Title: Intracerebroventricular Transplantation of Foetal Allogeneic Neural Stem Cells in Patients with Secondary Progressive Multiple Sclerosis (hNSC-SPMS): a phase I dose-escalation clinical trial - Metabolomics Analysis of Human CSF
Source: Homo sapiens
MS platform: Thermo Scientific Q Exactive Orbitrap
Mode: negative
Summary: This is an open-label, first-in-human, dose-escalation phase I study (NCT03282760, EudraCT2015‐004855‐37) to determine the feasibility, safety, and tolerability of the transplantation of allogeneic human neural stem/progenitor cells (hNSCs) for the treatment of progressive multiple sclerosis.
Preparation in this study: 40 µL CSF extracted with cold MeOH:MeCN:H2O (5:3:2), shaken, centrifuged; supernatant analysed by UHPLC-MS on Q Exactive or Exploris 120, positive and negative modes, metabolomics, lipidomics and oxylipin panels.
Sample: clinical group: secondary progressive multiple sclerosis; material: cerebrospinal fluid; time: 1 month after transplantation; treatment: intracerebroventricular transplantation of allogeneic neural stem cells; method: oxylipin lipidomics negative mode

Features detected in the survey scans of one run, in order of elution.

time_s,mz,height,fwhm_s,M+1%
148,201.113,1.7e5,7,12
148,236.096,5.9e4,2,-
148,206.972,2.9e4,71,-
148,381.203,7.0e4,4,-
148,313.166,2.7e4,36,-
149,301.006,1.4e5,3,-
149,224.032,6.3e4,3,-
149,152.034,6.1e4,4,-
149,302.005,2.7e4,2,-
149,282.995,2.5e4,9,-
149,164.930,2.1e4,59,-
149,223.375,2.8e4,2,-
149,285.090,2.1e4,2,-
150,159.102,8.8e4,6,-
150,296.148,3.4e4,2,-
151,187.133,5.9e4,24,-
151,198.059,4.2e4,2,-
151,239.129,2.6e4,13,-
151,229.069,2.2e4,63,-
151,300.026,9.5e4,3,-
152,301.023,7.2e4,3,-
152,226.997,3.6e4,67,-
152,353.014,2.1e4,2,-
153,253.955,3.7e4,64,-
153,178.993,2.1e4,64,-
153,179.935,2.0e4,64,-
153,255.160,2.2e4,51,-
153,241.108,4.6e4,6,-
154,197.118,2.8e4,68,-
154,409.223,2.5e4,2,-
155,237.044,3.1e4,3,-
155,417.213,4.4e4,6,-
155,270.216,2.4e4,88,-
155,359.150,2.3e4,3,-
155,271.155,5.9e4,8,-
156,146.071,2.0e4,26,-
156,226.966,1.9e4,59,-
157,251.176,2.4e4,2,-
157,152.034,7.4e4,3,-
157,487.255,5.4e4,4,30
157,130.982,4.0e4,144,-
158,287.150,2.2e4,12,-
159,367.159,7.5e4,2,-
159,304.914,3.1e4,89,-
159,232.988,2.2e4,70,-
159,211.046,2.1e5,2,-
159,243.036,1.6e5,2,-
159,168.999,1.0e5,2,-
159,151.987,5.9e4,3,-
159,152.967,3.8e4,2,-
159,288.044,3.7e4,2,-
159,289.041,2.9e4,2,-
159,385.962,2.8e4,2,-
159,285.171,2.7e4,7,-
159,340.964,2.5e4,2,-
159,213.025,2.5e4,2,-
159,287.045,2.6e5,2,-
159,242.038,2.0e5,2,12
159,411.239,4.1e4,3,-
159,152.985,3.6e4,2,-
159,343.962,3.3e4,3,-
159,277.016,3.1e4,3,-
160,242.943,7.2e4,145,-
160,118.926,5.8e4,6,-
160,297.147,4.2e4,2,-
160,371.190,2.7e4,2,-
161,152.978,5.0e4,71,-
161,245.947,3.1e4,67,-
162,355.176,2.9e4,3,-
163,243.069,5.0e4,2,-
163,187.941,2.3e4,111,-
163,240.063,5.8e4,12,-
163,239.903,3.0e4,70,-
163,339.181,2.8e4,4,-
164,269.176,2.1e4,9,-
165,303.181,6.3e4,3,-
165,175.959,3.4e4,100,-
165,237.111,1.9e4,9,-
166,215.128,1.1e5,10,-
166,245.083,3.0e4,2,-
166,453.211,2.2e4,5,-
166,222.124,1.9e4,35,-
166,431.229,1.0e5,7,25
166,208.061,2.0e4,9,-
167,309.088,2.5e4,2,-
167,339.919,2.4e4,51,-
168,310.164,2.1e5,3,14
168,264.158,8.7e4,3,-
168,300.135,5.2e4,3,-
168,225.149,4.0e4,4,-
168,354.191,2.2e4,4,-
169,237.044,3.3e4,3,-
169,127.038,2.5e4,2,-
169,223.375,2.4e4,18,-
170,160.892,7.6e4,149,-
170,226.987,6.2e4,5,-
170,201.149,3.7e4,13,-
170,230.956,2.0e4,71,-
170,166.050,4.4e4,6,-
171,225.007,1.2e5,4,-
171,118.926,6.0e4,4,-
171,355.011,2.0e4,2,-
171,194.049,1.9e4,84,-
171,300.026,1.6e5,2,-
171,301.023,1.1e5,3,-
171,353.014,5.1e4,2,-
171,367.014,5.0e4,2,-
171,345.032,5.0e4,3,-
174,127.039,2.7e4,9,-
174,301.166,1.9e4,21,-
174,251.096,4.7e4,5,-
176,303.989,9.8e4,72,-
177,179.071,3.9e4,21,-
177,222.085,2.2e4,3,-
177,156.998,3.2e4,97,-
177,209.082,2.4e4,3,-
179,199.133,9.9e4,94,-
179,304.040,2.9e4,4,-
179,269.140,3.0e4,5,-
180,173.117,8.9e4,24,-
180,273.171,6.1e4,14,-
180,127.039,2.6e4,3,-
181,118.926,5.9e4,3,-
181,304.965,2.2e4,3,-
181,377.004,2.0e4,2,-
181,221.082,2.0e5,5,11
182,302.005,7.0e4,3,-
182,303.003,5.4e4,3,-
182,282.995,5.3e4,3,-
182,289.069,4.1e4,5,-
182,347.011,3.8e4,2,-
182,613.359,2.2e4,2,-
182,211.133,2.9e4,12,-
183,249.978,1.6e5,70,-
183,118.926,5.7e4,4,-
183,281.137,4.1e4,7,-
184,299.186,3.2e4,9,-
184,317.197,8.5e4,2,-
184,624.339,2.8e4,3,-
184,127.039,2.4e4,3,-
185,211.036,2.3e4,7,-
185,176.961,2.0e4,16,-
185,375.025,1.7e5,3,32
185,357.014,8.9e4,3,23
185,204.940,3.3e4,45,-
186,439.153,3.8e4,7,-
186,229.144,1.2e5,7,15
186,251.127,2.0e4,7,-
186,315.058,1.7e5,3,-
186,295.155,1.0e5,3,19
186,351.035,6.3e4,3,-
186,291.016,6.3e4,2,-
186,403.946,6.2e4,2,20
186,300.043,4.3e4,2,-
186,413.975,4.2e4,2,-
186,353.031,3.0e4,2,-
186,385.021,2.5e4,2,-
186,317.054,2.4e4,3,-
186,365.035,2.3e4,2,-
187,316.057,3.0e4,2,-
187,195.102,2.7e4,4,-
187,239.092,7.2e4,3,-
187,511.291,4.4e4,2,-
187,271.228,2.8e4,112,-
188,249.113,5.0e4,6,-
189,118.926,4.8e4,3,-
189,256.192,8.2e4,2,-
189,221.983,2.1e4,65,-
190,218.119,2.1e4,2,-
190,221.118,1.4e5,7,9
190,289.106,3.6e4,7,-
191,223.375,2.1e4,5,-
191,118.926,5.7e4,13,-
192,127.039,2.7e4,5,-
192,159.893,7.1e4,149,-
192,116.920,4.5e4,83,-
192,195.138,2.7e4,3,-
193,215.165,6.6e4,10,-
193,315.181,7.5e4,4,-
193,190.011,2.1e4,60,-
193,209.154,1.9e5,3,14
193,253.144,9.4e4,3,15
193,321.132,3.0e4,3,-
194,324.218,3.6e4,3,-
194,271.192,2.4e4,12,-
196,327.182,4.0e4,13,-
196,427.032,2.2e4,5,-
196,193.086,1.5e5,3,-
196,300.026,5.7e4,6,-
196,255.054,5.1e4,2,-
196,301.023,3.9e4,8,-
197,240.064,6.8e4,8,-
197,359.022,5.6e4,2,-
197,223.375,3.1e4,3,-
197,405.089,3.1e4,2,-
197,383.033,2.8e4,2,-
197,431.123,2.6e4,114,-
197,559.996,2.2e4,1,-
197,300.043,2.2e5,3,-
197,316.057,1.8e5,2,-
